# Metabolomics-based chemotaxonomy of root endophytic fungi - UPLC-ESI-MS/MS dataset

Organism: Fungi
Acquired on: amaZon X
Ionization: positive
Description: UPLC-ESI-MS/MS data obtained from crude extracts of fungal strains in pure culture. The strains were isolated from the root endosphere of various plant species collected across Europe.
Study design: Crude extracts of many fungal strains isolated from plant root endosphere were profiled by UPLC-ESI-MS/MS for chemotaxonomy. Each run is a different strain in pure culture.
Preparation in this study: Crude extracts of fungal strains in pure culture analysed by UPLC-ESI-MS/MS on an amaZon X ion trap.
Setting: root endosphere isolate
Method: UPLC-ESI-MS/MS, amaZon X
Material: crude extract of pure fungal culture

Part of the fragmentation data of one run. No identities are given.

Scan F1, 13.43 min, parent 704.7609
232.134 14
364.186 100
365.189 25
366.207 6
382.229 7
477.273 36
478.259 8
591.307 91
592.253 23
669.514 8
670.501 4

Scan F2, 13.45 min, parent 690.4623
232.179 12
350.163 78
351.149 8
364.170 46
365.212 8
368.187 5
463.247 23
464.241 5
477.271 13
571.356 11
577.275 100
578.256 25
579.284 6
671.436 4
688.302 5

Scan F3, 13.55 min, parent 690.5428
232.119 11
350.198 73
351.192 12
364.170 36
365.215 7
368.146 6
463.247 21
477.277 9
571.370 14
572.371 6
577.295 100
578.296 30
579.279 5
687.329 4
688.310 6

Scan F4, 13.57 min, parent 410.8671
147.100 15
173.072 33
191.079 16
199.099 14
225.124 13
227.150 17
229.137 18
241.115 15
245.181 15
251.130 14
267.203 54
269.165 48
271.190 20
283.201 15
285.162 61
287.161 32
299.190 17
301.171 14
309.203 16
323.227 17
325.238 33
341.234 29
353.201 30
375.243 23
391.235 50
392.250 19
393.313 100
394.382 27

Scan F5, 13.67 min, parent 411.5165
133.098 18
147.031 17
171.102 28
173.058 41
185.085 28
187.149 19
189.053 17
191.086 27
209.110 17
227.137 24
245.108 17
251.053 26
267.143 28
269.141 100
270.126 16
281.154 21
285.117 97
287.172 26
309.194 24
313.221 20
323.252 23
341.181 29
353.240 58
354.305 19
392.252 37
393.287 69
394.234 18
395.306 21

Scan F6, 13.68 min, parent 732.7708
232.132 8
246.148 15
264.129 5
364.194 55
365.166 12
378.228 100
379.199 23
396.190 9
491.280 25
492.292 6
505.294 11
605.323 94
606.289 19
607.319 4
619.317 44
620.300 10

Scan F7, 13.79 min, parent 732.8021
232.121 5
246.167 17
364.202 62
365.203 9
378.209 94
379.201 22
380.203 6
396.233 11
491.270 27
492.364 6
505.291 19
506.279 6
605.321 100
606.296 29
607.371 5
619.312 49
620.357 12

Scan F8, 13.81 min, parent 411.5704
173.046 24
175.127 11
189.098 13
191.019 10
211.041 14
215.088 10
227.083 11
239.134 10
241.192 13
251.192 27
267.222 11
269.110 45
271.225 11
284.139 10
285.196 35
286.203 13
287.120 16
309.232 12
323.230 19
327.107 11
340.079 11
341.176 11
342.281 14
353.228 19
375.241 12
392.350 31
393.269 100
394.247 11

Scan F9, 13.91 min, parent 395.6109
183.022 4
227.065 5
237.137 7
241.126 9
251.164 22
252.124 5
253.164 9
265.195 4
269.160 39
270.150 7
271.168 9
283.272 9
293.154 36
294.195 9
297.161 6
307.214 18
308.175 5
311.200 92
312.169 17
325.210 11
335.192 4
337.206 5
377.286 100
378.251 28

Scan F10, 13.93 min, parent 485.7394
197.131 36
230.262 31
255.218 65
256.162 37
278.240 26
317.119 40
318.334 42
329.046 44
340.928 28
342.227 36
373.141 37
374.991 27
387.228 39
421.299 52
427.330 32
441.246 35
442.162 39
443.211 35
457.261 27
464.976 39
466.145 34
466.365 57
467.027 29
467.305 68
468.306 100
469.215 33
474.772 36
478.209 41

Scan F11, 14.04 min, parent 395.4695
171.055 5
185.160 7
201.093 7
213.064 5
215.149 8
223.114 7
225.111 5
227.129 11
237.134 6
241.171 10
251.156 31
253.182 13
269.151 43
270.196 14
271.210 14
283.215 9
293.166 42
294.230 7
297.192 7
307.249 17
311.189 88
325.228 19
335.299 6
337.259 9
375.353 9
376.344 13
377.267 100
378.314 13

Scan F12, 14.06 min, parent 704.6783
232.123 14
233.138 5
250.142 5
364.186 100
365.153 17
382.207 9
419.155 4
477.283 28
478.290 8
591.290 84
592.278 24

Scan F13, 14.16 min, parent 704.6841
232.108 15
364.183 100
365.143 17
366.177 5
382.183 6
477.243 29
478.302 6
591.290 87
592.268 22

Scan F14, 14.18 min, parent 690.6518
232.088 8
350.181 70
351.166 13
364.200 43
365.234 8
368.159 7
463.262 20
464.331 5
477.264 13
478.289 4
577.276 100
578.272 24
688.376 7

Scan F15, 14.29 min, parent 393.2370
112.952 5
147.050 5
149.029 100
150.009 9
167.000 23
177.155 7
249.124 12
251.147 12
260.066 7
260.736 7
265.184 6
266.163 5
267.188 16
268.108 12
279.034 72
279.910 9
281.133 17
289.154 8
295.119 5
307.179 9
309.153 7
319.250 5
321.199 8
323.286 6
373.279 16
374.227 5
375.242 33
376.263 6

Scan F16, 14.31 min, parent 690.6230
232.084 11
250.124 4
350.167 76
351.179 18
364.166 46
365.204 10
368.162 5
463.255 30
464.224 6
477.304 13
577.276 100
578.275 29
579.255 4
686.390 9
686.931 4
687.325 7
688.322 6

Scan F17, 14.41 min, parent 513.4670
195.022 8
227.178 8
273.044 13
286.241 9
313.202 11
321.232 9
353.027 12
369.180 10
376.090 13
378.234 16
387.977 12
390.001 23
392.059 7
397.153 9
403.235 8
433.185 8
439.346 67
440.308 41
442.038 11
464.991 8
467.054 11
477.303 8
479.361 100
495.267 8
496.292 23
497.412 13
505.523 8
511.235 33

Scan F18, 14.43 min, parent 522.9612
255.021 4
270.316 100
271.317 17
281.144 6
291.960 5
296.313 6
298.341 95
299.367 20
479.332 4
505.325 6

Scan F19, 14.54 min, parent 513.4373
231.064 6
255.118 5
256.200 6
262.044 5
283.133 6
327.267 12
339.149 4
349.988 6
378.084 10
387.922 5
388.108 4
389.969 4
440.324 5
466.370 7
467.266 5
477.322 10
479.343 29
482.360 4
493.294 9
494.328 15
495.257 8
496.418 11
511.232 100

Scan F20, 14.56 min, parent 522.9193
237.121 8
239.047 9
255.113 8
265.223 7
270.290 66
271.299 14
297.125 37
298.329 100
350.992 5
407.329 15
423.137 5
433.244 4
461.211 4
462.290 4
465.332 68
477.455 7
479.286 5
491.349 6
503.174 7
504.314 12
505.372 5
506.281 7
518.721 7

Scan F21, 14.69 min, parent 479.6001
155.029 11
172.959 12
191.949 9
197.077 100
198.068 19
239.036 25
246.999 7
248.030 8
265.216 14
283.976 7
286.081 7
312.185 9
337.235 7
349.149 14
353.195 17
354.103 12
355.173 9
419.150 7
421.516 7
423.881 8
427.397 8
435.351 15
449.449 10
458.678 8
460.375 18
461.357 11
462.263 21
463.523 12

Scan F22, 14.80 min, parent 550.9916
283.151 8
299.343 9
341.216 6
385.304 6
533.240 12
534.439 6
535.370 100

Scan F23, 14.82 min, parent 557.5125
191.025 10
227.147 9
261.241 7
277.147 9
278.084 8
280.992 6
291.063 8
305.114 15
313.054 7
337.021 14
370.118 8
371.136 8
375.178 7
391.709 7
410.209 7
431.184 15
440.275 8
446.201 8
471.210 7
496.148 8
497.432 7
513.241 15
531.616 18
539.173 17
539.532 19
540.366 7
541.174 11
555.203 100

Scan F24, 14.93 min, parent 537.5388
197.041 17
213.080 11
255.096 100
256.109 13
491.368 12

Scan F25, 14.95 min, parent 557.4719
217.146 5
301.234 6
371.211 15
375.275 4
451.158 5
497.282 6
498.295 5
511.262 7
512.277 4
519.397 5
520.419 7
521.366 18
522.255 5
529.293 4
538.347 18
539.358 20
540.299 14
541.288 9
555.240 100

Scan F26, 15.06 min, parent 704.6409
232.095 12
250.114 6
364.194 100
365.198 25
382.215 7
477.263 30
478.266 7
591.299 94
592.287 26

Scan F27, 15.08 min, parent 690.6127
232.111 12
350.188 81
351.135 13
364.199 49
365.196 8
368.176 8
463.248 19
464.269 5
477.323 8
577.271 100
578.266 26
579.222 6
687.382 4
688.313 11

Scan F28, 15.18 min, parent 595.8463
255.124 24
256.169 5
271.126 16
313.161 100
314.171 13

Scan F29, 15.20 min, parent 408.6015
226.130 26
227.179 6
240.142 11
241.131 7
242.097 9
268.114 34
269.230 5
283.166 5
284.160 6
294.175 5
308.213 7
310.227 6
322.272 10
336.229 6
350.258 100
351.288 27
363.222 7
364.275 39
365.250 9
366.304 87
367.326 20
379.232 6
380.273 32
381.154 6
389.331 6
390.311 38
391.232 33
392.300 6

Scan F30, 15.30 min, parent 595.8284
255.128 42
271.123 14
273.141 6
313.150 100
314.128 14
577.122 5

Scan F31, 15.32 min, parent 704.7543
232.141 14
364.193 100
365.174 23
366.188 4
382.177 7
477.300 29
478.202 6
591.280 78
592.338 20
593.269 4

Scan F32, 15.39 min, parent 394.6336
134.092 100
135.067 6
252.063 5
268.088 8
282.241 11
322.208 33
323.219 39
324.233 10

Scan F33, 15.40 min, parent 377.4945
155.109 5
157.093 6
183.136 11
185.135 6
195.075 6
197.132 8
199.119 7
209.161 7
211.091 6
213.151 7
223.128 7
225.076 5
237.168 5
251.143 38
252.131 14
253.200 20
265.191 6
269.231 8
279.199 6
283.225 19
284.170 5
293.193 100
294.189 26
297.228 12
307.204 24
308.162 5
311.239 6
335.218 7

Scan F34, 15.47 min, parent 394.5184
134.106 47
171.042 7
199.049 7
211.102 10
213.169 5
225.086 5
226.104 5
239.113 4
241.126 5
249.119 5
251.170 7
253.139 6
267.121 26
268.152 100
269.156 47
270.136 6
283.244 5
291.131 6
293.218 5
297.176 5
311.215 4
322.212 9
323.169 19
324.089 7
335.230 16
337.284 5
349.219 5
375.271 4

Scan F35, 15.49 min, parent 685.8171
210.085 12
211.116 13
229.147 25
319.022 12
407.116 16
449.334 15
473.868 13
505.241 12
511.303 20
515.425 19
573.226 12
575.299 28
612.241 13
612.463 13
617.478 36
639.371 12
640.300 40
641.334 20
642.273 12
643.153 13
653.303 12
666.114 12
667.305 17
668.002 19
668.319 100
669.313 96
670.272 27
674.534 24

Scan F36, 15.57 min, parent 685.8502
196.167 6
197.120 7
210.157 19
211.112 6
228.171 7
229.091 9
414.397 5
429.268 10
447.220 5
456.392 7
486.029 6
553.428 6
598.870 5
601.909 8
611.344 7
612.303 8
617.302 5
634.836 14
639.901 7
640.287 50
641.276 13
642.364 5
643.253 6
664.491 10
665.366 9
668.345 100
669.319 31
673.303 14

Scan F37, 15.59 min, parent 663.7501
336.159 15
449.196 5
495.231 23
496.212 17
497.256 4
549.315 23
550.273 5
551.283 71
552.336 35
607.319 100
608.330 29

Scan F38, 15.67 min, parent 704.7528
232.126 9
364.178 100
365.145 21
382.200 8
477.254 32
478.248 8
591.269 83
592.263 22
593.323 4

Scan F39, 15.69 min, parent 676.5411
218.078 8
336.120 34
337.133 5
350.177 62
351.122 12
354.145 4
368.183 5
449.222 13
463.215 20
464.283 6
563.270 100
564.253 28
637.385 5

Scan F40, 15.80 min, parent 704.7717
232.121 11
364.181 100
365.203 17
382.214 8
477.269 26
478.288 6
591.286 89
592.272 21

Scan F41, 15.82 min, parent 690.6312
232.081 8
350.172 65
351.192 12
364.190 40
365.186 9
368.162 6
463.244 28
464.277 6
477.275 14
577.250 100
578.259 22
579.233 5
687.350 4
688.311 11

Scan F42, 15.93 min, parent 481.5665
325.209 16
355.192 100
356.181 17

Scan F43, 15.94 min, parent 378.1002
142.029 12
155.129 12
157.077 41
158.077 9
159.103 44
160.122 9
163.104 9
171.057 48
183.064 19
185.088 10
195.056 12
197.101 26
199.157 10
211.101 14
223.138 20
239.147 12
251.171 34
252.105 14
253.123 55
265.198 16
267.157 10
283.251 19
293.175 100
294.185 23
295.192 15
297.183 9
307.275 13
309.207 22

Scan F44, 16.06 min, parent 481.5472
283.068 7
325.178 30
326.237 6
355.196 100
356.211 17
453.274 12
463.323 5

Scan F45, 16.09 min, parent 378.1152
155.089 19
157.066 69
159.111 42
171.074 73
183.059 17
185.077 28
195.067 23
197.128 29
199.143 18
211.054 10
213.088 15
237.141 14
238.961 11
251.160 55
252.113 21
253.143 45
269.177 12
279.105 12
283.183 15
293.175 100
294.123 22
295.254 20
297.273 21
307.210 34
309.177 17
323.242 12
359.157 15
361.292 10

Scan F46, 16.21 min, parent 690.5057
218.076 6
232.128 12
350.188 72
351.139 13
364.186 37
365.197 10
368.157 7
463.255 24
464.287 5
477.267 9
577.291 100
578.283 21
579.295 5
687.340 8
688.285 14

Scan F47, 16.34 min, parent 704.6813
232.088 9
364.168 100
365.182 14
382.157 6
477.255 26
478.272 5
591.283 78
592.289 23

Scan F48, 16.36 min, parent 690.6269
218.096 4
232.135 13
350.169 67
351.155 13
364.187 41
365.163 10
368.239 6
463.253 23
464.234 5
477.275 9
577.275 100
578.261 22
688.284 14

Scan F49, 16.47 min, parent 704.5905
232.106 12
364.193 100
365.180 18
382.153 5
419.156 5
477.245 26
478.243 6
569.401 7
591.284 81
592.317 22

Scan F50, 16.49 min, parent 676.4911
218.094 8
336.141 34
337.128 11
350.174 73
351.173 14
364.160 7
368.171 7
449.239 15
463.251 23
563.263 100
564.287 23

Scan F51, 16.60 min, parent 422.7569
134.095 56
148.106 12
296.219 9
322.211 8
336.251 100
337.245 49
338.240 9
350.238 8
351.272 6
